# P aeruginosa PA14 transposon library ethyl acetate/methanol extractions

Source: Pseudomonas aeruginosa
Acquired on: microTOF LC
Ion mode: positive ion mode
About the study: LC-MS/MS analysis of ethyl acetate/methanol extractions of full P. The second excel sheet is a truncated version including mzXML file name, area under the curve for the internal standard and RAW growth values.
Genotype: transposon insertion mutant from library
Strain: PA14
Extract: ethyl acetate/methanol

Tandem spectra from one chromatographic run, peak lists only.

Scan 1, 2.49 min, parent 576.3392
110.0697;22
134.0728;11
178.1366;19
183.1465;46
195.0782;10
211.1438;100
212.1438;13
217.1356;10
223.1540;100
224.1659;14
229.1608;13
233.0729;10
244.1263;16
245.1261;10
251.1467;52
252.1523;35
303.1423;11
311.2305;9
312.0970;10
319.1063;10
324.2224;14
326.1960;37
332.1491;14
340.1073;11
342.2029;9
362.7117;12
392.2169;10
433.2279;9

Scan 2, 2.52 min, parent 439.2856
70.0637;9
86.0944;13
98.0586;8
116.0716;11
117.0749;4
126.0558;8
152.1194;2
183.1481;84
184.1533;12
195.1111;5
211.1442;72
212.1445;15
229.1544;100
230.1617;8
267.0979;2
320.1430;3
324.2226;5
326.2077;83
327.2111;16
385.1418;3
394.1757;2

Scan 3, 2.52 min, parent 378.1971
70.0647;20
86.0954;31
115.0484;20
131.0810;20
149.0679;12
153.0643;10
157.0618;44
167.0794;90
175.0695;44
178.0426;10
183.1477;39
184.1062;40
193.1333;12
195.0709;20
201.1231;28
203.0646;41
204.0676;10
212.1023;51
213.1091;16
229.1528;100
230.1617;28
239.1405;14
264.1346;30
270.1411;15
283.1100;12
298.1453;12
300.1129;13
309.1460;45

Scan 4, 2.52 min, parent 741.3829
120.0822;27
155.0847;29
183.1464;28
188.1433;11
211.1494;7
213.0875;28
217.1371;15
229.1564;11
230.1133;100
231.1140;7
240.1733;15
244.1333;8
245.1292;11
252.1430;16
302.1501;19
337.2268;54
365.2157;37
366.2203;9
370.2090;9
397.2061;9
399.2006;9
440.2462;19
484.2890;58
485.2898;17
497.2808;22
512.2847;69
513.2915;19
594.3221;17

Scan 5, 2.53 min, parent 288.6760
70.0599;12
86.0943;13
95.0550;6
98.0992;6
110.0711;100
116.0698;40
137.1083;5
138.0578;5
139.0783;6
145.0648;5
155.0897;14
168.1001;6
178.1304;60
181.1280;5
190.1156;6
202.1112;6
205.1492;7
206.1273;7
221.1528;5
223.1576;72
224.1532;11
233.1409;5
234.1297;6
235.1306;6
251.1471;13
252.1448;6
253.0935;6
285.1608;6

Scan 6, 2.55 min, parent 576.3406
70.0615;8
110.0735;32
111.0714;5
116.0706;4
138.0653;9
178.1310;32
183.1475;54
188.0645;5
207.1076;5
211.1451;100
212.1470;13
213.1353;5
223.1552;86
224.1474;5
229.1565;18
251.1520;77
252.1606;7
289.2006;4
324.2330;5
326.2071;18
327.2140;5
330.1837;7
348.1355;5
350.1960;4
359.1873;6
376.6576;6
461.2965;7
559.2602;5

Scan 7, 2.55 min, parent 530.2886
115.0770;9
120.0808;8
127.0861;14
128.0839;13
155.0819;42
156.0835;8
186.0942;10
188.1236;8
199.1048;8
202.1112;8
229.1529;100
230.1553;26
245.1282;28
256.1447;8
265.0969;12
268.1465;9
286.1788;21
288.1176;8
302.1536;29
319.6983;8
324.6867;10
341.1775;9
383.2234;28
385.6547;13
410.0757;8
432.2462;9
513.2761;9
530.2817;17

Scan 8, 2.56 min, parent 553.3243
86.0919;9
140.1402;7
166.0979;6
169.0990;5
183.1528;9
184.1105;7
200.1368;17
209.0660;5
211.1450;13
212.1088;6
213.1161;7
229.1525;96
230.1563;14
244.1303;10
247.1359;7
279.3139;7
280.1562;6
297.1888;6
305.6888;7
326.2060;100
327.2140;11
328.1908;6
332.1488;5
343.2056;6
344.1946;10
372.1804;5
439.1881;8
444.6720;7

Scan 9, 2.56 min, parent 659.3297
120.0770;7
141.1001;18
165.1381;7
169.1003;18
213.1316;7
217.1279;7
223.1417;8
227.1011;21
229.1342;7
235.1012;6
245.1290;11
256.1549;6
288.1665;7
298.1638;8
316.1750;13
326.1782;8
342.1908;7
344.1827;100
345.1762;8
411.1527;6
413.2127;7
440.2876;6
443.2484;7
479.2029;6
491.2557;23
501.6884;6
516.2552;6
657.3348;12

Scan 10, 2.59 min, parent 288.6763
70.0639;14
83.0584;14
84.0812;5
84.9543;5
86.0896;4
93.0424;5
95.0604;16
108.0559;5
110.0704;100
111.0751;5
116.0706;9
123.0748;5
150.0979;5
166.0629;5
178.1327;42
179.1323;4
180.1515;4
181.1024;8
185.0697;5
202.1052;10
206.1260;13
210.0258;6
223.1546;55
224.1562;8
234.1277;6
251.1474;23
280.1030;5
281.1067;5

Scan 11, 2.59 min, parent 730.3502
70.0651;4
129.1008;7
147.1108;9
167.0806;5
217.1326;30
218.1355;3
226.1536;21
227.1462;3
243.0812;2
244.1649;100
245.1660;13
246.1671;2
340.1325;21
341.1352;5
391.2355;4
459.2018;5
487.1991;3
488.2820;16
730.3604;33

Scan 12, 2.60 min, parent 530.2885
70.0636;10
120.0762;7
127.0847;15
128.1034;4
155.0810;30
183.1433;5
217.1360;23
218.1329;5
229.1540;100
230.1566;12
232.1396;3
245.1262;5
252.1321;5
269.1431;4
274.1540;4
284.1354;4
286.1731;37
287.1808;5
302.1557;10
303.1644;4
311.6691;3
365.2092;3
383.2227;34
384.2312;7
393.2042;6
399.2159;3
485.2800;4
530.2932;14

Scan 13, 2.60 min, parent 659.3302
81.0350;5
120.0765;9
141.1036;9
169.0962;33
199.1125;9
201.0434;5
217.1332;5
227.0993;27
229.1225;14
230.1260;9
244.1819;6
245.1281;15
247.1272;9
248.1391;5
284.1177;5
286.0873;5
299.1601;6
316.1627;18
326.1684;8
344.1812;100
345.1846;14
409.1858;5
411.6523;6
491.2478;21
512.9011;6
514.2589;7
560.2559;5
659.3272;9

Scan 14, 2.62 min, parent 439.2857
70.0635;9
86.0934;3
116.0712;16
126.0543;3
183.1485;100
184.1544;7
211.1442;99
212.1467;9
229.1535;26
230.1545;9
324.2289;6
325.2364;2
326.2068;18
327.2160;4

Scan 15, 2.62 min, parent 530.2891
86.0921;3
120.0789;16
127.0865;13
155.0792;21
158.1291;3
183.1477;9
188.0774;3
201.1431;3
215.0938;4
217.1289;15
218.1374;3
227.1222;3
229.1554;100
230.1589;6
238.0821;3
242.1416;3
244.1592;3
245.1188;9
284.1312;6
286.1751;18
302.1538;8
337.2244;6
365.2127;4
383.2252;21
384.2289;7
396.1784;3
419.2009;3
446.7048;3

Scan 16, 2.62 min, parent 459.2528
70.0617;16
72.0767;7
84.0813;8
116.0676;6
124.0741;6
126.0522;6
145.0804;6
156.0997;5
167.1124;6
169.1299;25
197.1241;20
198.1289;7
202.1206;8
215.1374;6
217.1334;9
261.2096;5
263.1400;100
264.1396;9
265.1469;9
291.9392;5
342.1325;5
344.0569;5
354.1561;6
359.1638;6
360.1907;62
361.2007;13
364.2180;8
443.9473;6

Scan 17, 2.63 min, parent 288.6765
70.0626;26
83.0580;11
86.0980;17
99.0487;9
101.0250;8
110.0712;100
111.0683;8
116.0680;14
151.0602;8
151.9860;10
178.1336;45
179.1350;37
188.0736;8
190.0983;8
194.1181;9
200.0958;8
202.1025;9
206.1329;17
213.0855;10
223.1540;41
224.1562;14
225.1618;8
229.1486;8
233.1464;8
248.1394;11
251.1544;11
263.0672;10
264.9314;9

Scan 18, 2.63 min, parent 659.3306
120.0787;5
141.1021;12
169.0963;21
170.0974;5
199.1092;12
200.1149;3
201.1207;2
217.1346;8
227.1021;38
228.1089;4
229.1207;13
245.1267;9
247.1255;3
298.1555;4
316.1611;11
326.1745;6
327.1601;3
344.1812;100
345.1840;19
347.1854;3
374.1769;4
392.1844;2
413.2182;5
414.2280;3
491.2534;13
492.2590;4

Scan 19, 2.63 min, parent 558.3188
98.0615;4
171.1508;6
195.1107;6
197.1225;2
199.1517;5
213.1168;2
229.1542;3
263.1392;97
264.1426;10
296.1912;4
360.1919;100
361.1910;18

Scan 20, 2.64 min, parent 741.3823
70.0617;11
120.0789;6
155.0801;44
156.0853;6
183.1471;39
213.0864;9
217.1365;20
230.1137;100
231.1120;10
240.1740;11
245.1304;17
252.1324;9
268.1661;13
274.1608;7
302.1479;10
337.2226;56
358.2079;7
365.2208;43
399.2010;11
484.2903;46
485.2921;14
497.2778;12
512.2869;83
513.2875;15
514.2905;10
594.3174;12
725.3671;6
741.3919;56

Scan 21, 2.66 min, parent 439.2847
70.0630;7
84.0813;3
86.0932;7
98.0572;4
116.0694;9
140.1402;2
165.1107;4
167.1514;2
183.1501;69
184.1502;3
185.1567;3
197.0509;2
197.1687;3
211.1435;100
212.1413;13
213.0669;3
229.1566;34
230.1649;4
239.1357;3
255.1465;3
265.1078;2
282.1339;3
324.2269;5
326.2050;18
340.1311;5
344.6602;3
351.1158;3
439.2859;3

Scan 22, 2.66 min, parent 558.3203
70.0602;3
169.1284;3
171.1493;8
195.1109;7
199.1438;8
263.1396;100
264.1411;18
296.1938;2
360.1937;93
361.1969;18
362.1976;3

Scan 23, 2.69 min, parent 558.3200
70.0644;4
126.0529;7
167.1166;3
171.1460;10
195.1179;4
199.1422;5
217.1330;4
230.1591;3
245.1186;2
263.1375;100
264.1442;19
304.8869;3
340.1478;2
360.1900;93
361.1972;21
362.1969;3

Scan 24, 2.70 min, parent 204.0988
92.0588;7
116.0089;7
130.0643;16
133.0120;11
133.0708;9
146.0510;10
158.0567;5
159.0694;100
160.0743;20
162.0557;14
163.0479;12
172.0743;60
175.0594;16
176.0766;6
179.0540;9
180.0658;6
186.0855;6
202.1236;12

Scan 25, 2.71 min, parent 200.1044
78.9938;6
97.0038;5
101.1337;6
105.0359;5
130.0596;7
143.0680;9
156.0804;10
157.0885;6
158.0647;4
159.0690;27
160.0745;6
166.0732;4
168.0788;5
170.0605;5
171.0551;7
172.0737;22
173.0804;7
174.9756;9
175.0969;4
175.9752;4
176.9722;10
183.0679;5
184.0749;43
185.0797;34
194.9712;5
200.1077;100

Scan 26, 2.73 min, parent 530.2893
70.0638;4
120.0820;12
127.0870;28
155.0809;39
156.0903;3
183.1541;3
214.1284;2
215.0715;2
217.1312;9
229.1536;100
230.1574;12
231.1566;5
245.1328;13
252.1345;4
268.1645;3
274.1518;3
284.1450;3
285.1569;2
286.1755;13
287.1789;3
302.1414;7
303.1633;2
378.1950;2
383.2263;23
384.2278;4
393.2163;3
399.1974;4
530.2890;5

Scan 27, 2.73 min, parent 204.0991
94.0633;6
105.0294;5
117.0539;9
120.0458;5
130.0659;4
131.0637;6
144.0455;7
145.0452;7
146.0568;5
158.0566;19
159.0657;100
160.0704;11
161.0741;7
162.0534;10
170.0644;5
172.0753;25
175.0631;5
178.9726;4
179.0579;7
186.0768;4
202.1218;20

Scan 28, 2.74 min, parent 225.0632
120.0389;8
121.0747;9
152.0513;11
153.0326;6
154.0515;5
156.9767;5
166.9451;6
174.9788;5
178.0403;5
179.0580;100
180.0572;6
197.0684;6
207.0549;42
208.0603;8
225.0655;5

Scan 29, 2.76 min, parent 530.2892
70.0617;5
120.0799;8
127.0852;13
155.0808;26
156.0827;3
183.1480;2
217.1309;3
229.1548;100
230.1582;15
245.1286;6
274.1518;3
284.1422;7
286.1743;4
302.1540;6
303.1447;2
383.2245;5
399.2021;4

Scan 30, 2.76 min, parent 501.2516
136.0747;16
155.0812;44
183.1482;79
188.1086;13
200.1048;14
204.1421;24
213.0845;73
217.1286;24
229.1001;23
230.1159;100
231.1115;13
233.1276;13
239.1215;12
240.1728;28
245.1279;32
252.1301;20
261.1221;37
269.1603;13
284.1336;13
297.6739;19
301.1963;39
337.2208;27
338.2298;12
339.2264;19
365.2186;13
408.1861;16
476.2626;13
484.2945;14

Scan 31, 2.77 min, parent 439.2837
86.0934;15
98.0615;16
102.0912;7
136.0681;8
152.0803;7
167.1596;6
169.0604;7
181.0940;7
183.1462;33
196.1124;7
197.1620;6
211.1440;40
218.1113;6
225.0948;7
229.1539;100
230.1592;14
257.1868;6
261.1374;6
266.1570;10
289.0060;7
294.1104;7
302.0559;6
303.1203;7
326.2094;92
327.2073;19
382.1708;7
394.6826;8
408.1940;6

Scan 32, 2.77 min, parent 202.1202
93.0646;4
104.0455;4
120.0321;4
130.0734;7
132.0802;9
144.0457;5
147.0602;4
156.0838;5
158.0614;13
159.0664;100
160.0742;19
161.0763;6
162.0810;5
172.0727;20
173.0787;6
175.0589;5
176.9831;5
184.0758;5
185.0786;4
202.1212;64

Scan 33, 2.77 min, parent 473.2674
70.0646;8
110.0729;6
121.0819;8
123.1174;9
195.1140;7
202.1240;8
214.1288;6
216.0921;11
217.1404;11
222.0165;6
225.1139;8
229.1561;100
230.1574;8
257.0437;7
258.1076;7
281.1250;8
296.1143;7
313.1791;8
328.1767;7
333.1142;7
347.6724;10
360.1912;6
376.2253;16
398.1218;11
402.1254;6
431.2007;10
436.2584;7
461.1538;9

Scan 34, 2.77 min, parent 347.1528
91.0526;46
117.0411;18
136.0753;60
147.0417;24
152.1196;21
159.0602;23
160.0506;18
163.0481;20
195.0784;21
196.0803;25
199.1174;27
212.1003;17
215.0779;19
216.1014;33
219.0986;17
230.0855;21
234.1057;19
238.1017;21
262.1147;18
267.1146;18
272.1365;100
300.1448;27
301.1508;31
310.1473;43
311.1489;22
319.6532;20
326.1476;18
333.1608;18

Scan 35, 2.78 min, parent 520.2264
136.0749;38
226.1576;19
230.1145;15
247.1162;12
272.1332;17
281.0963;22
289.0927;12
301.1246;21
331.1510;14
337.6551;16
338.1589;15
344.6601;15
345.6667;25
372.6626;13
373.1726;13
381.6813;14
391.6810;70
392.1848;17
392.6790;28
393.1699;12
394.1943;54
431.1844;14
454.1857;12
463.2135;14
463.7171;38
475.7254;100
476.2237;44
476.7372;16

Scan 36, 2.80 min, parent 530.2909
70.0630;5
120.0807;4
127.0865;20
155.0809;26
156.0858;2
183.1485;3
217.1339;3
229.1562;100
230.1585;8
274.1562;2
284.1385;5
302.1490;4

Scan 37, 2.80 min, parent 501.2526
70.0617;13
133.0679;7
136.0764;22
155.0834;34
156.0795;10
172.1074;7
183.1474;33
188.0737;11
204.1369;29
211.1453;8
213.0931;18
217.1360;13
229.0967;27
230.1111;100
231.1157;10
233.1311;9
240.1670;8
245.1343;14
252.1339;25
261.1298;18
290.1450;8
301.1882;19
329.1729;8
337.2215;25
338.2263;14
363.1708;8
399.1942;8
408.1888;17

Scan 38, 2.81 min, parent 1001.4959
155.0842;25
183.1451;22
217.1335;18
230.1180;34
233.1257;42
245.1264;42
252.1385;34
261.1207;34
302.1547;27
337.2222;74
338.2198;52
343.1980;17
365.2218;100
416.2253;18
434.2904;21
476.2501;17
484.3023;17
497.2730;26
512.2843;24
562.2585;20
563.2631;14
577.3126;14
594.3217;86
595.3261;45
741.3947;23
772.3990;20
773.4288;22
1001.5056;28

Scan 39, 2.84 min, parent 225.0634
117.9808;7
120.9556;6
128.0530;8
139.0559;6
151.0444;7
152.0488;7
153.0486;9
154.0517;5
174.9874;5
179.0591;100
179.8759;3
180.0624;20
181.0767;14
197.0819;9
207.0549;71
208.0478;14
225.0636;36

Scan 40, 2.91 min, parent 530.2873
70.0670;8
96.0396;6
120.0811;12
127.0848;14
183.1500;16
210.0816;6
218.1209;7
227.0569;7
227.1269;7
229.1528;100
230.1544;14
244.1693;6
245.1264;9
251.1407;7
255.0957;8
282.1126;6
284.1358;18
341.1783;6
342.1680;7
346.1649;9
370.2041;9
374.6694;9
376.2325;8
381.2744;7
401.7550;9
409.7024;7
412.7141;8
521.2942;7

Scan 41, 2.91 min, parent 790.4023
120.0762;4
126.0558;4
136.0749;6
155.0823;14
229.1556;63
230.1582;6
233.1260;11
252.1319;5
261.1232;20
262.1208;5
270.1484;8
286.1761;18
287.1685;5
337.2293;8
383.2262;100
384.2309;28
385.2297;5
390.1752;6
399.1973;8
408.1942;18
409.1779;9
474.3606;5
481.6909;4
530.2961;11
531.3040;7
562.2538;7
563.2498;6
790.4069;26

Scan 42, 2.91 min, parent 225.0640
102.0309;9
152.0456;10
153.0450;6
154.0361;5
159.0684;7
171.0554;21
172.0824;7
179.0609;100
180.0622;35
181.0512;6
196.0858;7
197.0657;11
198.0761;9
206.9063;4
207.0515;45
208.0539;4
225.0609;12

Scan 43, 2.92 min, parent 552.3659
70.0617;6
86.0921;7
117.9671;9
136.0731;9
147.0801;7
183.1462;29
184.1520;11
195.1497;7
211.1459;40
212.1372;11
221.0679;6
223.1483;8
229.1550;100
230.1545;16
244.1278;13
252.1316;8
254.1091;6
257.1358;6
305.0991;6
306.2076;6
326.2141;8
333.1028;7
417.7016;7
454.9199;7
484.2264;8
490.6718;10
502.2608;7
528.2885;6

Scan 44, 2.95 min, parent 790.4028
136.0739;17
155.0773;22
217.1308;26
229.1522;75
230.1609;5
233.1247;25
234.1350;6
240.1816;5
245.1312;11
252.1363;6
261.1170;21
286.1750;29
337.2270;10
362.1901;6
380.1921;6
383.2281;100
384.2319;16
385.2341;10
387.1893;6
390.1813;11
399.2002;9
408.1887;15
505.2478;7
521.0028;5
530.2905;18
531.3022;7
562.2672;10
764.0136;5

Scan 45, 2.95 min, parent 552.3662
70.0629;7
98.0571;6
132.1022;3
165.1384;3
183.1513;28
197.1314;3
201.1090;3
211.1429;57
229.1550;100
230.1537;13
231.1547;3
243.1344;3
245.1362;3
246.1152;3
256.1758;4
306.2120;5
309.1874;3
310.1184;3
324.2277;14
325.2243;8
342.2424;11
384.7170;3
421.2747;5
422.2784;3
435.1806;4
439.2915;4
450.9043;4
487.7109;3

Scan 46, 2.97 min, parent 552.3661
70.0616;4
86.0944;3
126.0516;2
166.0158;2
171.1218;3
183.1482;49
184.1571;2
203.1093;3
211.1435;52
212.1458;10
213.1503;2
229.1546;100
230.1580;10
231.1564;3
254.1492;2
306.2310;3
318.7645;3
319.0491;2
324.2257;18
334.1383;2
342.2428;3
394.1504;2
417.1147;2
511.6890;2

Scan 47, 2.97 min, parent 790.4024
70.0616;4
120.0783;4
127.0810;4
136.0757;4
155.0807;15
183.1464;5
217.1338;6
229.1543;64
230.1647;7
233.1242;14
245.1281;5
252.1326;6
261.1227;14
270.1359;4
286.1760;16
287.1788;4
342.1791;4
365.2247;3
383.2285;100
384.2270;28
385.2327;5
390.1819;4
408.1838;4
409.1945;4
474.2069;4
530.3006;5
531.2977;4
790.4127;21

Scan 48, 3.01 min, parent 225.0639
88.9963;5
101.9495;3
120.0390;4
129.0503;4
149.0144;4
151.0444;3
152.0462;15
154.0675;5
170.0698;5
171.0513;5
178.0388;5
179.0587;100
180.0576;18
181.0705;5
196.0766;3
197.0748;10
207.0526;14
208.0536;8
210.1182;4
220.0830;3
225.0659;6

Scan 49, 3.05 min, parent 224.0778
120.0460;4
134.9674;3
138.9657;5
146.0647;3
152.0478;15
153.0422;6
169.0686;3
170.0569;8
171.0570;5
172.0571;3
174.9908;11
178.0276;3
178.9473;3
179.0600;100
179.1691;4
180.0631;25
181.0829;10
182.0731;3
196.0832;10
197.0693;9
198.0901;3
207.0557;41
208.0583;10

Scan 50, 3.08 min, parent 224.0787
97.9920;3
117.9738;3
120.0429;5
130.0442;3
152.0453;6
153.0527;8
170.0583;6
178.0275;3
179.0600;100
180.0651;24
196.0945;2
197.0669;8
207.0567;37
208.0612;4
209.0570;4

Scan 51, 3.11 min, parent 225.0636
84.9426;6
102.9560;7
130.0330;11
150.0355;18
152.0488;8
156.0837;11
157.9847;6
160.0747;6
170.0646;12
171.0552;9
178.0279;19
179.0601;100
180.0594;23
184.0739;5
197.0686;5
198.0721;6
207.0574;27
208.0445;6
225.0602;10
